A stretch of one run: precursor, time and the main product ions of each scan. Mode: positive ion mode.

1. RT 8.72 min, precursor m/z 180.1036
productMz = np.array([91.0515,93.0572,94.0580,95.0333,96.0470,103.0500,105.0582,106.0705,107.0634,108.0772,110.0643,112.0772,113.0800,115.0513,117.0630,118.0655,120.0773,121.0727,124.0749,134.1009,138.1013,142.0631])
ab = np.array([9.2,9.6,27.2,6.1,6.4,11.1,9.0,8.9,8.5,8.4,9.8,100.0,7.6,11.7,12.8,13.3,72.9,18.6,9.2,5.9,6.5,7.0])

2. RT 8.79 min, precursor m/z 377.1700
productMz = np.array([104.0479,106.0616,123.0690,124.0739,125.0824,134.0600,135.0737,149.0707,152.0717,153.0744,237.0903,238.0946,317.1411,359.1631,375.1698,377.1720])
ab = np.array([2.9,4.6,3.5,94.6,5.6,33.6,3.7,9.4,96.3,9.3,9.4,3.1,3.0,3.3,7.2,100.0])

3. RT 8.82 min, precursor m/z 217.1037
productMz = np.array([91.0493,100.0365,103.0519,104.0549,117.0556,118.0636,119.0657,130.0641,131.0686,157.0761,158.0714,175.0855])
ab = np.array([6.6,8.8,40.5,4.0,5.8,70.5,5.8,100.0,9.7,10.9,4.7,3.6])

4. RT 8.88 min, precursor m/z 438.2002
productMz = np.array([142.0686,147.0942,148.0923,279.1341,280.1452,436.2199,438.1953])
ab = np.array([6.3,39.7,7.3,100.0,10.8,6.2,8.0])

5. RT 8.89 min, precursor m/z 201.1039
productMz = np.array([93.0455,102.0383,103.0493,104.0435,107.0699,108.0669,111.0256,115.0571,128.0417,130.0576,133.0513,158.1021,168.0849])
ab = np.array([31.7,51.7,100.0,35.8,7.5,35.8,33.3,25.0,20.8,70.8,27.5,24.2,28.3])

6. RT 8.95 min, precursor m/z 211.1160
productMz = np.array([93.0495,94.0593,98.0586,103.0517,106.0598,107.0585,108.0740,115.0519,116.0506,117.0574,120.0848,122.0533,130.0625,131.0768,132.0639,135.0910,138.1129,140.0565,149.0979,151.1207,154.0634,155.0774])
ab = np.array([20.8,15.6,11.2,17.0,13.8,24.9,29.7,58.3,9.7,10.1,10.3,18.0,14.2,13.6,11.1,100.0,12.7,12.7,17.9,9.0,46.0,11.2])

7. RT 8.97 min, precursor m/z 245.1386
productMz = np.array([91.0505,98.0560,103.0523,104.0564,112.0268,120.0794,121.0820,125.0687,153.0666,154.0752])
ab = np.array([3.5,32.9,44.5,3.8,3.6,100.0,9.8,3.8,3.3,10.4])

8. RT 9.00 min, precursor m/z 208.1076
productMz = np.array([91.0477,94.0613,103.0477,105.0940,106.0609,107.0542,109.0799,110.0904,116.0573,119.0529,120.0540,121.0727,123.0855,129.0613,131.0645,133.0722,134.0819,135.0934,147.0891,149.1045,150.1102,151.1274])
ab = np.array([12.0,24.2,18.9,13.9,77.4,63.8,17.3,19.8,24.5,25.6,13.9,17.0,22.6,12.3,18.9,40.7,42.1,100.0,23.1,71.3,36.5,25.3])

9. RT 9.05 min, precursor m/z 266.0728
productMz = np.array([91.0506,94.0606,96.0442,98.0654,100.0735,106.0647,107.0506,110.9794,115.0499,117.0862,123.0696,124.0710,130.0642,137.1233,138.0812,146.0837,149.1027,163.0876,167.0547,207.1017,248.1299,249.1275])
ab = np.array([22.0,23.0,43.6,24.4,20.6,59.6,40.8,15.7,29.6,21.6,24.1,100.0,54.0,18.1,29.3,25.4,18.1,15.7,17.1,18.8,18.5,21.6])

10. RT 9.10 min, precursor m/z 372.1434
productMz = np.array([107.0510,109.0688,117.0704,130.0615,215.0623,267.0788,275.1061,276.1072,280.9886,294.0901,295.1048,296.1153,297.1371,313.1161,315.1688,326.0868,329.1281,353.1361,354.1599,355.1584,370.1667,372.1461])
ab = np.array([4.8,4.8,3.6,4.6,4.1,3.6,4.0,3.7,3.5,4.3,6.5,8.6,5.1,6.8,5.6,4.1,3.6,5.2,10.5,6.5,13.7,100.0])

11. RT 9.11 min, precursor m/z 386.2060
productMz = np.array([106.0766,107.0496,110.0626,120.0723,132.0432,263.1339,264.1304,273.1555,274.1599,279.1444,281.1541,282.1388,284.1235,302.1289,339.2091,342.1976,366.1674,368.1602,370.1451,371.1617,384.1818,386.2077])
ab = np.array([5.3,4.1,6.5,3.8,7.4,10.0,6.4,7.9,3.4,3.6,5.6,4.0,5.4,11.1,3.6,4.7,4.5,6.3,6.7,3.7,27.7,100.0])

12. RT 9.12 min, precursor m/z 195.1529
productMz = np.array([94.0606,95.0569,104.0496,106.0579,107.0611,108.0671,109.0780,120.0644,121.0746,122.0792,132.0690,133.0745,135.0909,136.0961,137.1080,147.0866,153.1016,177.1393])
ab = np.array([9.2,9.9,4.5,4.0,12.8,6.5,5.0,4.3,100.0,14.2,6.4,4.7,31.3,7.4,9.3,3.2,4.8,11.0])

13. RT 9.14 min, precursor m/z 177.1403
productMz = np.array([91.0529,92.0587,95.0350,99.0120,103.0511,104.0484,106.0797,107.0661,116.0476,117.0550,118.0826,120.0688,121.0825,130.0658,131.0630,132.1567,134.0642,134.9634,135.0243,135.0916,149.1066,160.0910])
ab = np.array([17.3,20.9,82.7,7.7,32.6,36.2,27.1,21.4,19.9,100.0,23.5,42.8,25.0,24.5,18.4,8.2,25.0,8.7,18.4,17.3,40.8,17.3])

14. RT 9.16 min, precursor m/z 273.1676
productMz = np.array([91.0531,95.0526,99.0347,103.0555,104.0482,106.0693,123.0347,126.0321,128.0527,130.0574,131.0511,150.0448,169.0835,178.0974,254.0654,255.0855,256.1002,257.1062,258.1149,269.9155,271.1368,273.1678])
ab = np.array([0.8,0.9,0.8,3.2,1.4,1.1,0.9,0.9,1.9,1.5,1.4,0.8,1.4,0.9,2.4,4.2,2.4,17.2,1.0,1.1,2.1,100.0])

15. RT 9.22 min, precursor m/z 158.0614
productMz = np.array([49.2243,64.5022,102.5440,109.7515,111.2850,115.7431,128.0417,129.0657,130.0620,136.4084])
ab = np.array([27.4,7.0,5.7,9.6,8.9,3.2,19.8,30.6,100.0,21.0])

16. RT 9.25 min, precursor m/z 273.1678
productMz = np.array([94.0530,95.0134,103.0479,115.0547,117.0575,118.0498,119.0322,120.0752,124.0718,128.0719,130.0636,132.0546,142.0617,146.0727,147.1123,225.1217,253.0981,255.1068,256.1071,257.1057,271.1475,273.1662])
ab = np.array([0.9,0.7,1.0,0.8,1.0,0.7,0.7,0.8,1.0,1.1,0.7,0.8,0.7,0.8,0.8,0.8,2.1,1.2,2.1,10.1,3.4,100.0])

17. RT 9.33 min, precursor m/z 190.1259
productMz = np.array([91.0513,92.0484,94.0651,102.0598,103.0506,104.0426,105.0611,107.0458,108.0350,115.0598,116.0613,117.0686,118.0536,119.0613,128.0587,130.0612,131.0548,133.0486,143.1131,145.0763,147.0640,174.0861])
ab = np.array([41.4,13.7,5.8,6.4,100.0,15.4,17.1,8.5,5.6,43.0,4.6,16.1,5.8,16.8,5.8,12.2,43.6,6.8,5.8,7.5,7.1,6.1])

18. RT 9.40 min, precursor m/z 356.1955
productMz = np.array([97.0662,105.0685,137.1072,267.1665,268.1198,273.1724,279.1252,281.1490,284.1206,285.0948,287.1008,299.1115,301.1039,302.1943,323.2540,332.0917,337.1493,338.1213,339.1866,341.1407,354.1243,354.2446])
ab = np.array([81.0,91.3,64.6,41.4,49.1,49.1,60.3,73.2,58.6,54.3,41.4,47.4,41.4,44.0,53.4,41.4,64.6,100.0,42.2,41.4,87.9,45.7])

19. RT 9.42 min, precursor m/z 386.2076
productMz = np.array([91.0484,106.0633,109.0755,110.0634,130.0647,131.0676,132.0362,137.0722,255.1417,263.1371,264.1260,273.1599,274.1519,281.1451,284.1296,285.1272,302.1414,351.1295,368.1868,371.1464,384.1964,386.2085])
ab = np.array([2.8,6.2,6.2,2.3,2.1,2.1,2.1,1.9,2.3,17.8,2.2,8.1,2.1,3.9,7.9,2.8,4.2,2.6,6.1,1.7,4.1,100.0])

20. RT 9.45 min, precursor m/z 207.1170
productMz = np.array([91.0477,92.0452,93.0395,97.0283,103.0234,104.0449,105.0566,106.0555,107.0547,108.0680,109.0745,111.0597,115.0515,117.0611,118.0704,124.0942,126.0699,131.0788,134.0681,135.1272,144.0838,150.0141])
ab = np.array([33.6,22.4,19.8,17.7,24.1,23.7,64.2,100.0,22.8,25.9,24.1,18.5,26.7,35.8,24.6,17.7,19.0,98.7,24.1,20.7,37.5,21.1])

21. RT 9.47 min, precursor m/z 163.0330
productMz = np.array([89.0314,91.0429,94.0594,104.8656,105.0652,118.0632,120.0534,124.9974])
ab = np.array([14.5,9.7,13.6,5.6,100.0,11.5,15.0,14.5])

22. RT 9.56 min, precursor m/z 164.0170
productMz = np.array([94.9933,95.0531,96.0423,97.0101,104.0503,105.0595,105.9603,106.0642,108.0593,108.9467,109.0466,115.0503,118.0685,122.0065,124.0730,125.0073,138.9400,148.0912])
ab = np.array([23.4,29.4,20.3,42.1,100.0,79.7,6.1,20.8,20.3,5.6,47.2,17.8,8.6,16.7,16.7,21.8,5.1,23.9])

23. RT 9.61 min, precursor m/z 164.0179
productMz = np.array([94.0607,95.0509,97.0099,102.9265,102.9930,104.0493,105.0650,106.0688,109.0603,110.0315,118.0690,124.0721,125.0076,125.0666,129.0623,132.0426,133.0519,146.0647,148.0759,149.9208])
ab = np.array([10.9,14.3,7.6,3.7,3.0,100.0,75.0,7.6,10.6,6.2,8.1,8.8,8.3,9.0,8.8,9.5,8.1,7.6,15.0,5.1])

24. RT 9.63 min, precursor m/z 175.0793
productMz = np.array([91.0467,91.1006,93.0511,95.0444,102.0444,103.0467,104.0476,105.0763,106.0269,107.0525,114.1285,115.1323,119.0556,128.0352,128.0865,130.1565,131.0689,132.0702,134.0424,147.1267,158.0937,159.0546])
ab = np.array([16.2,5.2,9.7,33.1,37.7,55.2,100.0,19.5,24.7,22.7,24.0,17.5,33.1,31.2,31.2,31.2,20.1,20.8,26.0,27.9,35.1,18.2])

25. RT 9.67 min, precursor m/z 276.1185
productMz = np.array([91.0437,92.0448,93.0497,93.9380,94.0379,112.1093,118.0626,119.0446,120.0631,124.0720,134.0590,141.0582,142.0576,144.0448,154.0693,157.1070,158.0744,244.1275,257.1481,258.1146,259.0978,274.1107])
ab = np.array([17.4,100.0,26.1,21.2,14.9,17.7,19.4,19.4,15.3,23.6,14.6,14.9,18.4,23.6,14.6,16.7,14.9,14.9,25.0,41.3,47.9,21.5])

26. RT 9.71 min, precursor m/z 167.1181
productMz = np.array([83.0477,93.0469,94.0538,94.8581,95.0576,96.0505,97.0685,104.0490,105.0713,106.0674,107.0657,108.0629,109.0785,110.1083,111.0540,119.0630,125.0642,133.0812,137.0788,138.0766,148.0828,152.1041])
ab = np.array([18.4,23.2,53.7,18.9,95.3,38.4,52.6,67.9,19.5,29.0,19.5,22.1,100.0,27.9,22.1,19.5,44.7,18.4,24.7,92.6,13.7,23.7])

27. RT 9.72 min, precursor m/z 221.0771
productMz = np.array([91.0529,94.0625,95.0510,104.0527,105.0654,106.0619,107.0634,108.0736,112.0272,113.0404,114.0351,115.0561,117.0512,121.0778,135.0928,139.0548,140.0500,143.0652,165.0926,168.0629,192.0685,193.0673])
ab = np.array([15.7,18.8,14.5,22.4,19.1,28.3,9.3,8.6,12.8,25.8,13.2,95.3,15.4,13.7,13.2,42.8,100.0,9.3,12.3,15.2,9.3,16.3])

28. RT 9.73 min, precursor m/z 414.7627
productMz = np.array([93.0626,98.0919,105.0764,106.0623,110.0594,269.0859,272.0940,279.1054,280.0916,286.1401,287.1099,309.1912,310.0924,323.1095,324.1259,326.1220,337.1782,357.1430,397.1482,398.1586,412.1599,412.3231])
ab = np.array([12.9,40.6,10.4,12.0,11.5,16.1,10.1,9.8,9.3,11.0,12.5,9.0,9.3,13.4,12.3,15.6,14.0,13.6,15.0,13.4,14.4,100.0])

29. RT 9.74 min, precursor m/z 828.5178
productMz = np.array([133.0919,300.0824,301.1430,308.0811,310.0849,330.1023,360.1933,362.1140,398.2475,405.1485,412.1500,434.2715,463.2262,464.1664,465.1906,466.1627,470.2100,683.2214,798.3024,811.4973,812.4918,813.5205])
ab = np.array([39.8,37.5,46.1,33.6,35.9,34.4,33.6,35.2,34.4,34.4,50.8,38.3,44.5,100.0,62.5,37.5,35.9,34.4,35.9,43.0,90.6,41.4])

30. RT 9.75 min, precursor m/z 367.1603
productMz = np.array([105.0635,106.0632,108.0772,115.0427,131.0595,142.0669,143.0641,155.0619,253.0789,285.1279,305.1512,310.0754,312.1338,313.1304,315.1234,331.1471,337.1427,348.1728,349.1543,350.1562,351.1551,365.1770])
ab = np.array([3.7,24.9,5.2,5.8,3.7,4.5,4.4,3.3,13.6,3.9,3.5,3.6,3.3,5.0,4.4,9.1,4.6,9.8,100.0,23.8,11.9,7.3])

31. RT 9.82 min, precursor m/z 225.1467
productMz = np.array([89.0323,91.0508,102.0463,113.0372,114.0426,115.0521,116.0658,117.0588,122.0778,128.0524,129.0590,130.0576,132.0570,140.0407,141.0584,142.0583,154.0656,155.0718,172.0813,181.0739,182.0829,225.1434])
ab = np.array([8.2,9.5,16.8,7.5,20.4,100.0,11.8,8.9,7.9,24.3,9.5,15.7,11.0,12.3,9.3,12.1,57.6,38.1,5.9,20.1,51.3,26.6])

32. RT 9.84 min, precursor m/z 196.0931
productMz = np.array([89.0422,93.0458,94.0654,95.0676,106.0758,106.9986,107.0584,110.0582,111.0691,115.0502,116.0484,117.0677,118.0611,121.0758,122.0775,124.0975,129.0390,135.0695,136.0856,154.0516,162.0586,178.0733])
ab = np.array([9.7,6.8,9.7,9.4,5.7,7.1,5.9,100.0,10.7,10.6,30.1,6.7,9.0,5.6,8.8,11.8,6.1,7.6,9.6,6.6,5.6,6.2])

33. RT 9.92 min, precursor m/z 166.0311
productMz = np.array([94.0372,94.9968,95.0459,96.0024,97.0700,103.1175,104.0420,104.9798,105.0696,105.9788,106.8804,107.0337,108.0526,109.0347,111.0179,121.0114,121.0666,124.0600,130.0595,133.1269,138.0812])
ab = np.array([31.3,62.7,100.0,30.6,35.1,9.7,54.5,12.7,75.4,9.7,11.2,17.2,35.8,29.1,35.8,20.9,24.6,35.8,7.5,14.9,20.9])

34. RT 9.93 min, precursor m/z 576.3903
productMz = np.array([97.0583,98.0907,106.0695,107.0822,141.0866,295.1025,300.1256,314.1651,315.1045,318.1317,319.1300,333.1725,340.1238,350.0874,377.1223,412.1143,414.3349,416.1490,438.1504,544.2921,574.3504,576.3890])
ab = np.array([1.1,4.3,0.9,1.1,1.1,1.0,1.1,0.9,1.2,2.9,1.6,0.8,1.4,1.2,1.1,1.1,4.4,2.1,1.1,1.0,2.7,100.0])

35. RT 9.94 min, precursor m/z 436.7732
productMz = np.array([91.0483,105.0615,256.1012,261.0995,264.1200,282.1096,283.1174,295.1102,298.1255,300.1234,307.1567,309.1172,343.1346,349.0990,383.2234,393.1885,418.1429,419.1952,420.2617,422.1474,434.3064,435.1599])
ab = np.array([31.4,93.5,32.0,35.5,32.0,71.6,80.5,33.1,42.6,55.6,100.0,37.3,40.8,53.3,33.1,33.7,37.9,53.3,32.5,45.0,32.5,71.6])

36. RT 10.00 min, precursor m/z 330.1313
productMz = np.array([91.0471,107.0566,117.0317,119.0337,130.0703,131.0315,134.0471,255.0556,267.1099,268.1255,283.1220,285.1473,286.2040,287.0987,293.1143,294.1758,296.0837,297.1124,311.1345,313.1417,314.1750,328.1959])
ab = np.array([24.4,26.2,100.0,20.1,26.2,17.8,13.5,16.0,17.8,14.3,18.1,14.3,21.4,14.8,35.6,13.2,22.6,19.8,14.8,26.2,54.7,59.0])

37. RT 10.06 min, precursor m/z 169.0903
productMz = np.array([91.0490,93.0660,95.0810,96.0840,97.0581,101.0199,105.0655,107.0487,123.0755,124.0828,125.0561,141.0880,169.0867])
ab = np.array([8.2,8.5,100.0,11.4,3.1,7.8,6.0,5.6,11.4,4.1,3.8,3.7,22.7])

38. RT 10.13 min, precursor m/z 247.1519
productMz = np.array([91.0610,93.0573,100.0824,103.0515,104.0518,105.0645,106.0624,112.0771,113.0323,115.0515,118.0658,119.0725,120.0790,121.0825,122.0866,130.0573,174.1322,247.1492])
ab = np.array([8.5,3.5,4.7,77.9,6.4,13.9,17.1,4.1,15.3,12.3,4.9,13.3,100.0,20.4,4.0,4.0,4.2,3.8])

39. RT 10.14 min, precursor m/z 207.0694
productMz = np.array([91.0447,92.0445,103.0454,105.0625,106.0636,107.0482,108.0573,109.0249,110.0248,115.0531,118.0244,119.0764,121.0705,125.0214,129.0738,130.0582,132.1210,136.1044,137.0048,145.0738,148.0813,189.0444])
ab = np.array([5.3,6.8,5.8,23.0,11.3,15.7,6.0,100.0,14.2,19.1,6.1,12.1,5.5,5.2,6.1,10.7,6.0,6.5,5.5,7.4,5.2,5.7])

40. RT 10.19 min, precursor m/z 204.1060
productMz = np.array([91.0506,92.0434,102.0427,103.0507,104.0504,105.0621,108.0394,109.0629,115.0507,116.0535,117.0649,118.0395,119.0412,127.0454,128.0563,129.0606,133.0859,142.0595,143.0719,144.0697,172.0714,204.1031])
ab = np.array([34.9,16.6,38.4,100.0,58.4,36.6,26.4,40.1,95.1,47.5,17.2,25.7,22.5,17.6,19.7,18.0,21.1,21.8,20.1,43.3,19.4,32.7])

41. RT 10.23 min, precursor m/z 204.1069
productMz = np.array([89.0341,90.0451,91.0469,93.0543,95.0856,103.0692,105.0654,106.0676,108.0179,115.0509,116.0618,117.0621,118.0532,120.0431,122.0707,126.0461,128.0742,130.0573,144.0834,145.0909,147.0586,148.0708])
ab = np.array([36.4,20.8,44.4,28.9,20.3,32.6,56.7,33.7,30.5,93.1,55.1,100.0,25.7,24.1,28.3,42.2,32.1,24.6,69.5,22.5,21.4,24.1])

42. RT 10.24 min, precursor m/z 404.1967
productMz = np.array([104.0474,142.0737,144.0911,272.1189,280.1127,284.0984,288.0777,292.1805,316.1187,338.1268,347.1444,354.1855,367.1109,368.1681,370.7352,384.2758,385.1311,386.1688,387.1748,395.1455,402.1934,404.1966])
ab = np.array([5.4,6.0,5.3,7.1,4.3,5.3,6.2,3.9,4.6,5.5,3.7,4.3,4.1,3.9,8.8,4.0,4.0,8.7,6.9,4.4,15.6,100.0])

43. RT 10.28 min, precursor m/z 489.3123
productMz = np.array([86.0846,170.0885,257.0685,258.0862,283.0966,286.1057,320.1123,333.1183,335.1706,343.1691,348.1610,357.1508,361.1305,363.1276,378.1256,384.1410,430.1331,448.1267,452.2041,471.1655,472.1975,487.2305])
ab = np.array([18.5,17.0,67.7,17.6,22.6,16.4,15.8,15.5,26.4,22.9,18.8,20.5,30.2,25.2,16.4,38.4,22.6,15.5,16.4,16.4,38.1,100.0])

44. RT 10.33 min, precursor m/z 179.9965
productMz = np.array([89.0347,93.0734,94.0670,95.0491,96.0579,102.0427,104.0658,105.0419,107.0484,109.0033,109.0704,111.0890,117.0613,122.0782,123.1012,125.0761,132.0759,136.0181,138.0786,139.0800,140.0733,150.0927])
ab = np.array([15.9,16.8,36.3,22.7,29.8,21.0,13.3,21.4,24.6,16.2,100.0,23.3,16.8,31.7,13.9,26.5,22.0,52.7,49.8,21.7,14.6,31.1])

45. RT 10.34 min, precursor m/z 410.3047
productMz = np.array([98.0931,105.0656,106.0628,110.0625,126.1275,133.0918,262.1042,263.0831,270.1056,271.0735,293.1064,305.0949,321.1320,335.1511,336.1499,360.1403,366.2763,377.1056,391.1593,394.1755,408.2466,410.3048])
ab = np.array([11.5,1.6,1.0,0.9,0.7,0.6,0.7,1.0,0.7,0.7,0.6,0.7,3.2,0.9,0.7,0.8,1.4,0.7,1.3,1.4,1.2,100.0])

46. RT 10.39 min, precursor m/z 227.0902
productMz = np.array([91.0521,95.0809,103.0513,113.0430,114.0303,128.0618,140.0508,141.0517,167.0601,185.0754])
ab = np.array([3.9,3.1,3.8,16.0,4.7,3.1,100.0,15.2,8.3,15.2])

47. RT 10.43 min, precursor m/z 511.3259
productMz = np.array([106.0648,130.0626,133.0889,289.0992,298.1130,309.1845,327.1180,334.2043,337.1417,360.1902,364.2138,371.2262,373.1361,378.1925,391.1959,416.1188,449.1578,493.1757,495.1944,496.2324,509.1982,509.3543])
ab = np.array([78.1,60.9,47.0,60.3,41.7,41.0,49.0,62.9,49.0,40.4,100.0,58.9,40.4,57.6,41.0,45.7,49.7,58.9,74.8,53.0,49.0,66.9])

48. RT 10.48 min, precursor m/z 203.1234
productMz = np.array([91.0503,103.0520,115.0536,116.0583,117.0606,118.0636,127.0526,128.0550,142.0656,143.0733,144.0815,145.0839,155.0612])
ab = np.array([8.8,3.4,60.4,15.1,43.7,6.0,4.4,5.1,4.3,26.2,100.0,14.7,3.5])

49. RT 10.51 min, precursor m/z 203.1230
productMz = np.array([91.0500,103.0519,115.0533,116.0578,117.0608,118.0644,127.0526,128.0549,142.0655,143.0728,144.0812,145.0828,155.0596])
ab = np.array([10.8,3.8,60.8,14.3,44.9,7.2,5.4,4.3,4.8,22.7,100.0,11.2,4.2])

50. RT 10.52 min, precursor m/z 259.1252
productMz = np.array([91.0494,92.0531,103.0501,104.0469,115.0534,116.0542,117.0549,127.0520,128.0490,130.0550,140.0430,145.0688,153.0540,154.0662,155.0638,156.0656,181.0719,182.0777,255.0819,256.0977,257.1059,259.1237])
ab = np.array([1.9,0.8,0.6,1.6,2.5,0.9,0.9,1.1,1.1,2.3,0.7,0.8,1.2,12.1,4.6,1.2,1.6,0.7,0.7,1.2,3.4,100.0])

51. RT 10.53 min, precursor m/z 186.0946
productMz = np.array([91.0470,112.0114,114.0500,115.0537,117.0601,119.0354,120.0439,129.0412,144.0881,146.0585,149.8224,158.0871,167.0780,186.0973])
ab = np.array([26.2,29.7,100.0,92.4,88.3,26.9,53.8,31.7,39.3,33.1,9.7,35.2,20.0,21.4])

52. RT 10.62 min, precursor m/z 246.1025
productMz = np.array([91.0451,95.0582,98.0003,101.0018,103.0512,103.9870,105.0683,106.0614,107.0405,108.0975,109.0518,112.0684,113.0157,117.0750,123.0750,130.0680,131.0802,136.0736,141.0869,183.9720,227.1202,230.1155])
ab = np.array([25.8,16.9,31.4,21.0,50.8,12.9,57.3,100.0,36.3,43.6,27.4,27.4,32.3,13.7,32.3,74.2,48.4,26.6,27.4,21.0,33.9,23.4])

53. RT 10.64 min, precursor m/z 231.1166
productMz = np.array([102.0345,103.0547,104.0513,105.0646,106.0600,107.0441,111.0777,112.0472,115.0400,117.0629,118.0562,119.0809,126.0346,129.0692,130.0594,130.1222,144.0705,145.0746,147.0714,159.0948,160.1019,169.0853])
ab = np.array([54.7,58.3,98.6,34.5,63.3,73.4,35.3,38.1,43.2,100.0,77.7,34.5,34.5,38.1,51.1,32.4,64.0,57.6,53.2,55.4,32.4,41.0])

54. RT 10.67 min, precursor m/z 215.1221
productMz = np.array([91.0483,94.0588,95.0666,103.0501,105.0656,106.0774,107.0534,108.0609,115.0522,116.0585,117.0654,121.0732,122.0788,125.0558,126.0406,127.0531,130.0602,131.0504,139.0897,147.1081,155.0564,215.1196])
ab = np.array([15.5,8.5,5.5,11.3,12.8,7.4,100.0,19.9,65.3,13.5,11.9,67.7,19.8,8.9,4.9,10.5,12.9,10.7,17.6,5.3,5.4,22.7])

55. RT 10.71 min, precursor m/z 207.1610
productMz = np.array([91.0510,92.0387,93.0500,105.0742,106.0699,107.0536,109.0882,114.0281,116.0477,117.0507,121.0788,130.1020,131.0605,133.0726,134.0892,139.1141,142.0509,145.0555,146.0707,148.1005,157.0804,191.1506])
ab = np.array([49.3,34.9,35.6,58.2,92.5,41.8,33.6,29.4,31.5,30.1,100.0,26.7,30.1,66.5,47.9,36.3,37.0,31.5,37.7,41.8,32.9,52.7])

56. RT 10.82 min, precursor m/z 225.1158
productMz = np.array([88.0508,89.0539,90.0549,93.0655,95.0739,97.0561,101.0218,101.0942,102.1120,107.0645,109.0609,115.0577,123.0831,125.0573,129.0432,133.0842,134.0932,139.0722,140.0693,145.1220,151.0961,162.8979])
ab = np.array([5.7,77.1,10.4,8.7,11.9,10.2,4.9,66.5,8.1,30.9,5.5,8.9,9.7,11.0,4.8,100.0,15.8,5.2,5.0,6.4,52.1,5.7])

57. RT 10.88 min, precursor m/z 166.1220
productMz = np.array([93.0599,94.0499,95.0854,98.0100,102.8816,103.0559,104.0476,104.9974,105.0667,106.0707,107.0580,109.0067,109.0816,111.0578,118.0781,125.0723,137.0534,147.8731])
ab = np.array([15.3,9.8,11.5,9.8,6.3,16.4,15.8,4.6,100.0,25.1,15.3,8.7,11.2,12.0,13.4,10.9,6.3,11.2])

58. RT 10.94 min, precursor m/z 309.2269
productMz = np.array([95.0859,103.0515,109.0723,117.0881,121.0676,130.0647,243.0870,267.0752,271.0835,272.0800,279.1093,289.0981,290.0968,291.0934,292.0816,307.1306])
ab = np.array([3.8,3.3,3.5,7.5,4.5,12.8,4.1,4.0,20.4,9.0,4.3,100.0,42.5,11.1,3.5,8.6])

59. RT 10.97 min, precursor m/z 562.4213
productMz = np.array([98.0935,398.3424,399.3457,560.3957])
ab = np.array([14.0,8.1,3.3,100.0])

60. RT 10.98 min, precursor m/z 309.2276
productMz = np.array([91.0486,105.0671,106.0633,107.0614,117.0858,132.0747,243.0866,262.1192,264.1506,268.1051,271.0859,272.1004,279.0999,280.1032,282.1436,284.1288,289.1012,290.1007,291.1048,292.1266,297.1740,307.1172])
ab = np.array([8.1,9.0,11.7,4.2,13.3,6.6,9.1,5.3,5.8,6.8,14.3,15.3,9.0,7.1,4.7,5.0,100.0,70.8,10.6,8.6,4.2,16.6])

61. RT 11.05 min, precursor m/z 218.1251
productMz = np.array([91.0487,102.0475,103.0554,104.0482,105.0625,106.0517,107.0655,110.0701,115.0633,117.0584,118.0634,119.0638,121.1074,129.0741,130.0625,131.0589,132.0772,133.0782,134.0953,145.0686,173.0839,202.0719])
ab = np.array([92.8,31.9,32.7,90.8,75.7,30.7,40.6,24.3,30.3,39.8,61.8,71.7,31.1,45.4,71.3,46.6,81.3,45.0,30.3,100.0,24.7,40.6])

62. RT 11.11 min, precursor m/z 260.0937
productMz = np.array([103.0509,113.0356,115.0541,116.0545,121.0663,127.0537,128.0565,129.0411,130.0615,140.0652,141.0613,142.0703,143.0685,154.0596,155.0711,167.0715,168.0782,169.0760,196.0695,242.0793,258.1245,260.0932])
ab = np.array([9.4,9.6,100.0,15.2,10.1,9.9,21.8,15.3,10.6,10.7,55.3,14.8,9.4,11.9,13.0,33.3,31.0,10.1,11.0,8.4,9.1,36.0])

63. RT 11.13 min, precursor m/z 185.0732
productMz = np.array([97.0115,99.0189,100.0284,103.0514,104.0508,113.0377,114.0358,115.0520,116.0429,125.0376,126.0298,128.0477,129.0492,130.0616,131.0416,133.0741,139.0348,140.0480,141.0512,142.0619,157.0740,166.0476])
ab = np.array([28.0,8.1,5.9,44.5,21.0,100.0,33.7,31.4,7.7,18.5,9.8,15.1,16.6,32.2,6.2,5.7,5.7,71.8,15.0,12.7,6.2,5.7])

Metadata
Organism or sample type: Bacillus tequilensis
Instrument: micrOTOF-Q II
Study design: Marine bacteria isolated from Brazilian waters were grown in A1 liquid medium and extracted with ethyl acetate. The design compares different isolates against a medium-only control.
Preparation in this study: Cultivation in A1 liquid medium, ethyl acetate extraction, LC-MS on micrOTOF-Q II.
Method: micrOTOF-Q II
Material: bacterial culture extract
Extract: ethyl acetate
Strain: BRB-191
Medium: A1 liquid medium
Data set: Marine Bacteria from Sao / Brazil
Accession: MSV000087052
